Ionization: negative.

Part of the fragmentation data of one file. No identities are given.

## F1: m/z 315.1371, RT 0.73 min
[[283.1057 100] [221.1489 29] [315.1389 10] [255.2263 8]]

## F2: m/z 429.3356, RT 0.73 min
[[429.3311 100] [315.1351 41] [63.9380 13] [253.0714 12]]

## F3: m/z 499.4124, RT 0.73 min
[[286.0291 100] [398.2082 49] [456.2727 43]]

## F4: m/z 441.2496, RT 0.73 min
[[441.2463 100] [96.9575 4]]

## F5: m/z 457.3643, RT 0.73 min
[[321.1572 100] [112.9866 49] [277.2137 43] [363.1430 43]]

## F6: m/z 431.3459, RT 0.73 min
[[431.3440 100] [165.0551 51] [137.0591 11] [96.9588 7] [311.1614 7] [311.1515 5] [416.3220 5] [425.2581 5] [59.0121 4] [289.0500 4]]

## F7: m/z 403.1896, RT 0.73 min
[[403.1903 100] [289.0477 7] [290.0647 4] [340.1931 1] [341.1901 1] [59.0088 1] [276.0424 1] [313.2737 1] [379.2063 1]]

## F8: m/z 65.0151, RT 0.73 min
[[65.0128 100] [64.0066 34]]

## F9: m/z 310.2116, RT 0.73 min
[[183.0100 100] [184.0211 36] [96.9630 21] [68.9941 14] [197.0292 14] [230.9721 14] [283.2261 14] [197.0213 7] [238.0600 7] [247.2078 7]]

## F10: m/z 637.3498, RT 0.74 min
[[325.1801 100] [311.1640 95] [339.1924 7] [297.1493 5]]

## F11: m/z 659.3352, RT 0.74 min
[[659.3317 100] [325.1776 68] [311.1640 62] [339.1975 7] [297.1541 5]]

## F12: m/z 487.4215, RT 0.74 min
[[80.9166 100] [222.1077 100] [431.3089 100] [219.0717 87] [277.0129 87] [288.8998 87] [414.2462 87]]

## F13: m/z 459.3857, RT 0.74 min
[[459.3867 100] [101.9815 3] [303.2567 3] [325.1837 3] [441.1352 3]]

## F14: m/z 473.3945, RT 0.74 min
[[473.3907 100] [359.2672 5] [112.9800 2] [297.1455 2]]

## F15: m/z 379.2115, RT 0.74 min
[[379.2117 100] [96.9561 79] [283.2592 3] [297.1469 3]]

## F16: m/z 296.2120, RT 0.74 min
[[98.9514 100] [96.9588 14] [79.9513 4]]

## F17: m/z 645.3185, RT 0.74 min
[[311.1665 100] [645.3245 96] [297.1445 22] [325.1802 18]]

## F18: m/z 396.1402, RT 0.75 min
[[311.1653 100]]

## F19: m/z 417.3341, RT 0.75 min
[[417.3397 100] [303.1955 70] [96.9530 8] [297.1406 8] [301.1055 4] [347.0390 3]]

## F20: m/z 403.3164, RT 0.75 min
[[68.9939 100] [196.9122 9] [290.8836 5] [309.9041 5]]

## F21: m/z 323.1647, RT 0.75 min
[[323.1669 100] [183.0062 5] [210.0359 3] [297.1566 3] [209.0286 1] [224.0481 1] [237.0588 1] [59.0121 1] [195.0099 1] [223.0412 1]]

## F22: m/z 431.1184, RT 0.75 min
[[68.9928 100] [311.1653 57] [96.9558 29] [59.0119 3] [112.9846 3]]

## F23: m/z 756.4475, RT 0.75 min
[[756.4485 100] [279.2264 9] [277.2068 4] [303.2312 3] [301.2141 2] [736.4816 2] [754.0618 1] [257.2206 1] [277.1974 1] [302.2084 1]]

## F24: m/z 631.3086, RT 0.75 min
[[631.3090 100] [297.1421 74] [311.1615 69] [283.1034 7]]

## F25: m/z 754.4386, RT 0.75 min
[[754.4432 100] [277.2115 19] [301.2141 9] [301.1995 2] [419.2845 2] [710.4702 2] [257.2386 1] [541.3607 1]]

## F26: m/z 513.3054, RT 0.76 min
[[513.3126 100] [311.1684 1] [162.9475 1] [291.0902 1] [433.2363 1]]

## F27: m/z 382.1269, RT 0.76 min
[[297.1549 100] [248.9695 9]]

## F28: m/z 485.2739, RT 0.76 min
[[485.2709 100] [96.9603 1]]

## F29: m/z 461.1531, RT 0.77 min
[[325.1780 100] [367.1703 16] [112.9813 5]]

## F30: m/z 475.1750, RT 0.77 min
[[339.1989 100] [381.1800 26] [112.9801 9] [339.1549 9] [361.1394 9] [361.1341 4] [275.1749 4] [318.1586 4]]

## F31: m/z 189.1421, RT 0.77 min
[[68.9941 100] [104.0381 11] [65.0118 5]]

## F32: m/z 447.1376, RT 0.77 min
[[311.1615 100] [353.1547 19] [112.9820 7]]

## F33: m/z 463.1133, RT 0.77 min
[[311.1624 100] [327.1879 9] [369.1171 6]]

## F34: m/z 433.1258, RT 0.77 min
[[297.1493 100] [339.1407 29] [112.9849 3]]

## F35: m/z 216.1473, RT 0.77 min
[[104.0361 100] [60.9896 75] [71.0092 75] [83.0066 75] [55.0143 50] [59.0118 50] [87.0060 50] [114.9990 50] [189.1386 50] [68.9902 24]]

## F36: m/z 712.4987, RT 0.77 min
[[712.4901 100] [281.2421 15] [255.2247 5] [253.2070 1] [281.2703 1]]

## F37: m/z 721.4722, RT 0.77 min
[[721.4726 100] [279.2307 59] [277.2181 7] [281.2506 4] [693.4302 4] [459.2470 3] [712.4940 3]]

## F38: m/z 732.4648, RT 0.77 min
[[732.4664 100] [279.2264 22] [277.2138 12] [278.2145 1]]

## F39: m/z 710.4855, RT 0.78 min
[[253.2153 100] [279.2217 76] [255.2263 52] [281.2486 39] [279.2123 26] [348.1603 11]]

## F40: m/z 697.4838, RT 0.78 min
[[697.4750 100] [279.2217 20] [255.2286 20] [253.2153 5] [255.2196 5] [281.2509 4] [280.2236 3] [313.1669 3] [222.8987 1]]

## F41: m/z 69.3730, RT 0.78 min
[[68.9967 100]]

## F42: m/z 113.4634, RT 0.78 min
[[68.9940 100] [69.9986 48]]

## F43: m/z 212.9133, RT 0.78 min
[[68.9928 100] [118.9216 86] [98.9527 4]]

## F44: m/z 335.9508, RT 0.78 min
[[112.9830 100] [241.9626 66] [68.9938 41] [309.2301 4]]

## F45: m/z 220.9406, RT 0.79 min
[[68.9905 100] [96.9560 29] [145.0581 29]]

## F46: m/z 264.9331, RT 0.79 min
[[112.9851 100] [68.9966 64] [170.9470 7] [96.9604 5]]

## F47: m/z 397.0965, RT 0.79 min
[[283.1081 100]]

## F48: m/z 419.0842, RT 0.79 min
[[305.2085 100] [305.2036 49] [283.1034 42] [325.0941 13]]

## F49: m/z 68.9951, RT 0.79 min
[[68.9927 100] [42.0000 33]]

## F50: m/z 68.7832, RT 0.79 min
[[68.9941 100]]

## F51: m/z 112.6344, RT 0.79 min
[[68.9988 100]]

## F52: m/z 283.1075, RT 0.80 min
[[283.1080 100] [267.0766 7] [268.0818 5]]

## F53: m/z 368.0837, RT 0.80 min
[[283.1128 100]]

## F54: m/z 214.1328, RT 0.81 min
[[102.0210 100] [187.1200 57] [129.0309 44] [68.9914 13] [61.9841 9] [89.0145 4] [117.0179 4] [158.0006 4]]

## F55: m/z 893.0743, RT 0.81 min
[[112.9834 100] [68.9985 11] [68.9927 3]]

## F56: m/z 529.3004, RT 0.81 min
[[529.3049 100] [227.1996 2] [41.0021 2] [96.9557 1] [527.6213 1] [415.3500 1]]

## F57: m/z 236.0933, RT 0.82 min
[[79.9615 100] [126.1286 5]]

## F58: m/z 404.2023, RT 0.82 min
[[319.2267 100] [96.9575 16] [61.9878 10]]

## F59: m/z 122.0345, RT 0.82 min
[[41.0156 100] [64.0042 27] [41.9991 26] [81.9505 17] [40.0084 14] [61.9865 10] [81.9620 10] [40.0048 7] [66.0337 7] [79.0267 7]]

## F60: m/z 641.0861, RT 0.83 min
[[543.0619 100] [173.0261 32] [94.9963 18] [625.0627 17] [387.0433 10] [367.0298 7] [445.0231 6] [465.0287 6] [77.0232 5] [523.0538 5]]

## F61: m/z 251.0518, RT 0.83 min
[[68.9918 100] [146.0469 13] [251.0521 11] [171.0900 6] [96.9534 5] [112.9835 5] [187.0847 5] [112.9760 4] [114.9861 4]]

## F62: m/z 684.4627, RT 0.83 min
[[684.4534 100] [253.2097 11] [255.2274 7] [227.1998 4] [78.9581 2] [543.4395 2]]

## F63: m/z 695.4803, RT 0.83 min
[[255.2263 100] [253.2130 66] [279.2334 66] [311.1664 53] [277.2068 39] [255.2173 26] [325.1776 26] [313.1743 13] [242.2148 11]]

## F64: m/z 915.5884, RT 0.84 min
[[912.7104 100] [607.4121 89] [697.4293 79] [655.4239 47] [709.4371 47]]

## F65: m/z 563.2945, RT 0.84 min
[[262.1105 100] [561.5189 75] [305.2107 50] [324.3531 50]]

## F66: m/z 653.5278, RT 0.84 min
[[59.0118 100]]

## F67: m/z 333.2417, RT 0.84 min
[[333.2394 100] [79.9538 53] [65.9974 16] [319.2242 16] [65.9928 3] [80.9606 2]]

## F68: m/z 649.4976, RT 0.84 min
[[59.0108 100]]

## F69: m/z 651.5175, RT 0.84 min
[[59.0118 100]]

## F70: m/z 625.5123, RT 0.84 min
[[59.0120 100] [319.2287 34] [305.2129 30]]

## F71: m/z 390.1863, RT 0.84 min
[[305.2131 100] [79.9577 14] [61.9879 4]]

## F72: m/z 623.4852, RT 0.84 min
[[59.0120 100]]

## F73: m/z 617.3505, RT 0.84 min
[[615.4799 100]]

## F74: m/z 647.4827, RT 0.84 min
[[305.2133 100] [319.2292 88] [59.0099 15]]

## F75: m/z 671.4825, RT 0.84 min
[[253.2144 100] [255.2299 46] [281.2452 28] [227.2000 9]]

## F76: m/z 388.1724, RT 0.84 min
[[303.1985 100] [61.9832 4]]

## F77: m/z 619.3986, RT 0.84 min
[[619.3968 100] [277.1760 36] [291.2004 27] [305.2129 27] [319.2313 25] [341.1844 6] [327.1611 3] [341.1326 3] [59.0152 2] [359.1380 2]]

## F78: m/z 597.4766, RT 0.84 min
[[59.0118 100]]

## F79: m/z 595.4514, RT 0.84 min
[[59.0119 100]]

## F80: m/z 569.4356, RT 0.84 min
[[59.0118 100]]

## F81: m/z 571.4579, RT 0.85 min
[[59.0127 100]]

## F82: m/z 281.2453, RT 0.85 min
[[281.2426 100] [277.1799 9] [96.9572 8] [79.9573 4] [59.0151 2] [81.9556 2] [83.9593 2] [96.9544 2] [199.1610 2] [237.2198 2]]

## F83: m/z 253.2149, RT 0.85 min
[[253.2150 100] [96.9574 6] [59.0120 3] [68.9905 3] [146.0501 3] [149.0598 3] [157.1278 3] [209.1460 3] [112.9863 1] [166.9911 1]]

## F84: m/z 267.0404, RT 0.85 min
[[131.0618 100] [147.0522 72] [211.0127 67] [157.0750 37] [59.0120 22] [185.0710 20] [80.9580 8] [157.0697 8] [79.9550 6] [237.0347 6]]

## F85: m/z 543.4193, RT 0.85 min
[[59.0109 100]]

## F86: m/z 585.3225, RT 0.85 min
[[159.0807 100] [291.1957 15] [293.1959 13] [277.1808 9] [305.2130 9] [292.1997 8] [307.2066 7] [279.1792 6] [59.0109 4] [278.1838 4]]

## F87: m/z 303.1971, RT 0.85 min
[[79.9550 100] [303.1942 51] [80.9618 32]]

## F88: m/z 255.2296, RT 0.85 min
[[255.2326 100] [107.0677 3] [139.0304 3] [237.2226 3] [68.9952 2] [184.0170 2] [99.0127 1] [137.0409 1] [81.0350 1] [149.9965 1]]

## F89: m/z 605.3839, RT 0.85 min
[[291.1979 100] [605.3876 89] [277.1830 31] [305.2153 24]]

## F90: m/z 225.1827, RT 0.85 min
[[59.0119 100] [149.0046 50] [80.9616 20] [151.0013 12] [74.9875 6] [59.9652 4] [68.9927 4] [153.0303 4] [161.0719 4] [207.1698 4]]

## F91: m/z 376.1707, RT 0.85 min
[[291.1990 100] [61.9864 10] [79.9547 7]]

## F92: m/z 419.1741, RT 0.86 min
[[419.1778 100] [305.2032 3] [291.1957 1] [163.0316 1] [404.1539 1]]

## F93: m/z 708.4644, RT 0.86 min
[[708.4619 100] [277.2175 18] [255.2320 8] [253.2187 3] [279.2395 3] [277.2059 2] [253.2142 1]]

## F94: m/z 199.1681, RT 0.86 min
[[59.0140 100] [42.9951 33] [57.0338 33] [64.0098 33] [66.0131 33] [79.9536 33] [99.0125 33] [135.0425 33] [76.0054 29] [95.0519 29]]

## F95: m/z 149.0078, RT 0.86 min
[[74.9924 100] [63.9930 21] [61.9854 13] [59.0119 9] [121.0298 9] [133.9946 9] [59.0087 4]]

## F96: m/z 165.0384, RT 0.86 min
[[149.0156 100] [74.9940 95] [91.0239 14] [59.9689 12] [132.9805 4]]

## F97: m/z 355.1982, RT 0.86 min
[[59.0119 100] [183.0112 42] [198.9988 42] [61.9865 31] [79.9536 21] [124.9820 21] [141.1257 21] [162.0189 21] [237.1054 21] [253.0089 21]]

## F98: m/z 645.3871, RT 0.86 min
[[311.1579 100] [325.1764 49] [297.1506 36] [309.1565 10] [313.1831 10] [464.2806 10]]

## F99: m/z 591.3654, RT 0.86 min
[[591.3650 100] [291.1957 94] [277.1831 91]]

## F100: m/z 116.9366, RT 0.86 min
[[99.9266 100]]

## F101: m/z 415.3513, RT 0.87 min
[[59.0118 100]]

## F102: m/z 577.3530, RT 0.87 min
[[277.1808 100] [577.3547 39]]

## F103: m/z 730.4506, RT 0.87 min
[[730.4468 100] [277.2144 34] [452.2123 1]]

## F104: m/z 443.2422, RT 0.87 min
[[359.1514 100] [427.2130 48]]

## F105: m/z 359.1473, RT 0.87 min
[[277.1807 100] [79.9537 13] [332.2255 11] [59.0120 9] [302.2421 6] [163.0316 5]]

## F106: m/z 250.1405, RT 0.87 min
[[250.1427 100] [178.0498 4] [235.1177 3] [59.0108 2] [61.9865 2] [205.1212 1] [220.1394 1] [234.1077 1] [177.0944 1] [179.0678 1]]

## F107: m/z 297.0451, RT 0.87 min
[[163.0293 100] [183.0072 83] [264.9792 63] [162.0223 50] [149.0062 46] [281.0143 22] [59.0140 7] [184.0165 7] [59.0086 5] [131.0582 5]]

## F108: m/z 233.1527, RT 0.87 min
[[233.1518 100] [217.1174 1]]

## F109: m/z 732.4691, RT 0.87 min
[[732.4710 100] [279.2320 18] [277.2194 10] [278.2248 1]]

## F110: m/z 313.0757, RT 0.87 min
[[91.0193 100] [74.9899 34]]

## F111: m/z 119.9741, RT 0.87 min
[[79.9549 100] [59.0119 6] [60.0153 4] [61.9854 3]]

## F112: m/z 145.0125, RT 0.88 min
[[87.0090 100] [43.0172 40] [83.0121 20] [87.0038 20] [90.0065 20] [118.0177 20]]

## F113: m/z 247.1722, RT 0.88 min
[[247.1696 100] [61.9900 17] [183.0855 4] [161.0615 3] [65.0140 2] [79.9563 2] [133.0643 2] [166.0531 2] [130.0406 2] [140.0347 2]]

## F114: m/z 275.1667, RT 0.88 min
[[275.1642 100] [119.9860 23] [79.9551 18] [80.9619 5] [120.9932 3]]

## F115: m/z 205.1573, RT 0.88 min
[[205.1579 100] [189.1299 11] [59.0131 1] [61.9899 1] [190.1461 1]]

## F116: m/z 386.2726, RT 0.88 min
[[65.9972 100] [304.2568 7] [304.2519 3]]

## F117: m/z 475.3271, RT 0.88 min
[[475.3275 100] [348.2526 27] [61.9864 12] [419.3052 7] [93.0057 6] [59.0129 4] [65.0149 4] [121.0250 4] [457.3107 4] [277.1282 3]]

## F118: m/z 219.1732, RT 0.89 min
[[133.0645 100] [219.1753 46] [105.0408 12] [59.0088 5] [73.0288 5] [147.0744 5]]
